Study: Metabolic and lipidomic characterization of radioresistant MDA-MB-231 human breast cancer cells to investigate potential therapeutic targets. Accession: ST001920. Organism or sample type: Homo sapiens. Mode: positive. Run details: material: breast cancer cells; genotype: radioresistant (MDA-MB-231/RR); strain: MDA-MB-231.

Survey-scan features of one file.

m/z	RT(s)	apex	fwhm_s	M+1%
828.6	1	2.0e4	4	-
1033.0	1	3.4e4	1	79
1054.5	1	2.7e4	2	-
987.3	1	2.1e4	1	-
616.2	1	1.9e4	1	-
796.4	1	2.9e4	3	-
1035.5	1	2.7e4	1	-
804.8	1	2.5e4	1	-
480.6	1	2.1e4	1	-
1045.0	1	1.9e4	4	-
733.4	1	3.6e4	3	-
821.0	1	3.1e4	1	80
779.2	1	2.7e4	1	-
798.9	1	2.5e4	1	-
677.2	1	2.5e4	2	-
638.1	1	2.1e4	1	-
1101.1	1	2.0e4	1	-
684.9	1	1.8e4	2	-
813.5	1	2.4e4	1	-
594.0	1	2.3e4	1	-
608.6	1	2.3e4	2	-
823.5	1	1.9e4	1	-
1157.8	1	1.9e4	1	-
799.7	1	3.1e4	5	-
707.2	1	1.9e4	3	-
688.9	1	1.8e4	2	-
757.9	2	2.1e4	3	-
811.2	2	1.9e4	1	-
1034.5	2	2.8e4	2	-
824.6	2	2.6e4	1	-
807.5	2	2.0e4	3	-
813.4	2	2.6e4	7	-
595.9	2	1.9e4	2	-
823.9	2	2.7e4	8	-
985.7	2	3.2e4	2	-
1041.7	2	2.1e4	3	-
578.2	2	2.0e4	1	-
1038.2	2	2.0e4	5	-
1086.7	2	1.9e4	2	-
822.9	2	2.5e4	7	-
806.4	2	2.4e4	4	-
1042.5	2	2.3e4	1	-
809.6	2	2.3e4	2	-
480.6	2	2.2e4	4	-
622.7	2	1.9e4	2	-
1057.5	2	1.8e4	2	-
1034.7	2	2.7e4	3	-
648.7	2	2.0e4	1	-
1037.4	3	3.3e4	2	-
774.6	3	2.3e4	1	-
590.4	3	2.3e4	7	-
1034.3	3	2.1e4	3	-
719.5	3	2.0e4	2	-
778.1	3	1.9e4	4	-
594.5	3	3.5e4	11	-
575.9	3	2.6e4	7	-
797.1	3	2.4e4	4	-
613.4	3	2.2e4	3	-
730.5	3	2.2e4	2	65
1156.7	3	1.9e4	2	-
799.3	3	2.8e4	3	-
824.6	3	2.4e4	13	-
586.1	3	2.4e4	1	-
1030.6	3	2.2e4	2	-
480.8	3	2.0e4	2	-
504.6	3	2.5e4	2	-
845.2	3	2.3e4	1	-
633.9	3	2.2e4	1	-
630.7	3	2.1e4	1	-
780.6	3	1.9e4	3	-
707.5	3	1.9e4	3	-
1044.2	3	1.8e4	1	-
1042.9	3	1.8e4	5	-
794.5	3	2.5e4	9	-
703.4	3	2.4e4	6	-
703.8	3	2.3e4	1	-
983.3	3	2.1e4	2	-
614.4	3	2.0e4	3	-
778.3	3	2.0e4	6	-
812.5	3	1.9e4	8	-
746.7	3	2.9e4	1	-
832.5	3	2.7e4	9	-
590.9	3	2.1e4	12	-
770.5	3	2.1e4	8	-
752.1	3	1.9e4	1	-
1058.0	3	1.8e4	1	-
762.6	3	3.3e4	1	-
809.3	3	2.5e4	5	-
577.3	3	2.2e4	5	-
775.4	3	2.1e4	2	-
1026.8	3	1.9e4	1	-
821.9	3	1.8e4	1	-
835.4	3	2.1e4	7	-
616.7	3	2.0e4	3	-
821.6	3	1.9e4	1	-
600.4	3	1.8e4	2	-
793.2	4	3.0e4	1	-
758.0	4	3.0e4	4	-
704.5	4	2.3e4	4	-
1084.8	4	2.1e4	1	-
